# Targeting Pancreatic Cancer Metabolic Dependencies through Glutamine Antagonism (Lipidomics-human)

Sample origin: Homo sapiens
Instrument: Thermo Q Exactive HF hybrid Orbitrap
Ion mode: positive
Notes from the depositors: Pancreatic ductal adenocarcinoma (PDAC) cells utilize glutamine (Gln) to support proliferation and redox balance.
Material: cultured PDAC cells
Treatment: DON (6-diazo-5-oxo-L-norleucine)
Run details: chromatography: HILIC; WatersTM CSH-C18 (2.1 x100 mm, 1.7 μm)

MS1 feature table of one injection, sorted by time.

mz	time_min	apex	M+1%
269.026	6.86	5.4e4	-
556.171	6.86	5.3e4	-
344.227	6.86	4.8e4	-
121.536	6.86	4.3e4	-
77.745	6.86	4.3e4	-
189.033	6.86	4.0e4	-
77.774	6.86	4.0e4	-
121.557	6.86	3.9e4	-
77.733	6.86	3.7e4	-
331.128	6.86	3.3e4	-
584.171	6.86	3.1e4	-
215.999	6.86	3.1e4	-
86.959	6.86	2.9e4	-
273.021	6.86	2.4e4	-
77.039	6.88	2.2e5	11
93.070	6.88	2.2e5	-
119.073	6.88	2.1e5	-
102.047	6.88	2.0e5	-
121.468	6.88	1.7e5	-
77.762	6.88	1.6e5	-
121.424	6.88	1.5e5	-
77.718	6.88	1.5e5	-
534.190	6.88	1.2e5	45
114.073	6.88	1.2e5	-
121.065	6.88	1.2e5	36
166.556	6.88	9.0e4	-
119.793	6.88	8.9e4	-
215.095	6.88	8.1e4	-
110.078	6.88	7.9e4	-
214.099	6.88	7.8e4	-
77.716	6.88	6.4e4	-
77.757	6.88	6.4e4	-
121.478	6.88	6.0e4	-
121.501	6.88	5.9e4	-
77.746	6.88	5.5e4	-
77.754	6.88	5.3e4	-
121.497	6.88	5.3e4	-
77.705	6.88	5.0e4	-
77.774	6.88	4.8e4	-
77.740	6.88	4.8e4	-
77.694	6.88	4.2e4	-
251.054	6.88	4.2e4	-
77.725	6.88	4.2e4	-
121.439	6.88	4.1e4	-
79.055	6.88	4.0e4	-
121.436	6.88	4.0e4	-
77.734	6.88	3.5e4	-
353.146	6.88	3.5e4	-
105.045	6.88	3.4e4	-
77.785	6.88	3.4e4	-
93.473	6.88	3.3e4	-
74.024	6.88	3.2e4	-
106.065	6.88	3.2e4	-
720.589	6.88	2.8e4	-
167.128	6.90	1.8e5	-
77.728	6.90	1.7e5	-
121.446	6.90	1.7e5	-
140.079	6.90	1.6e5	-
485.881	6.90	1.5e5	-
77.762	6.90	1.5e5	-
362.085	6.90	1.3e5	-
121.512	6.90	1.3e5	-
168.069	6.90	1.1e5	-
166.980	6.90	8.5e4	-
98.078	6.90	8.2e4	-
120.394	6.90	8.0e4	-
178.118	6.90	7.5e4	-
286.086	6.90	7.4e4	-
77.726	6.90	7.4e4	-
486.055	6.90	7.1e4	-
121.484	6.90	7.0e4	-
125.108	6.90	6.7e4	-
207.043	6.90	6.3e4	-
77.756	6.90	6.2e4	-
77.706	6.90	5.9e4	-
77.761	6.90	5.6e4	-
121.496	6.90	5.5e4	-
77.748	6.90	5.4e4	-
77.739	6.90	5.3e4	-
121.443	6.90	5.1e4	-
102.055	6.90	5.0e4	-
121.510	6.90	4.7e4	-
77.733	6.90	4.4e4	-
688.155	6.90	4.3e4	-
415.060	6.90	4.3e4	-
93.470	6.90	4.2e4	-
77.766	6.90	4.2e4	-
77.785	6.90	4.2e4	-
121.464	6.90	3.7e4	-
77.720	6.90	3.6e4	-
77.732	6.90	3.4e4	-
316.136	6.90	3.2e4	-
215.946	6.90	3.2e4	-
252.049	6.90	3.1e4	-
77.724	6.90	3.0e4	-
121.060	6.92	1.4e5	-
121.424	6.92	1.3e5	-
397.110	6.92	1.3e5	-
165.581	6.92	1.0e5	-
77.706	6.92	6.7e4	-
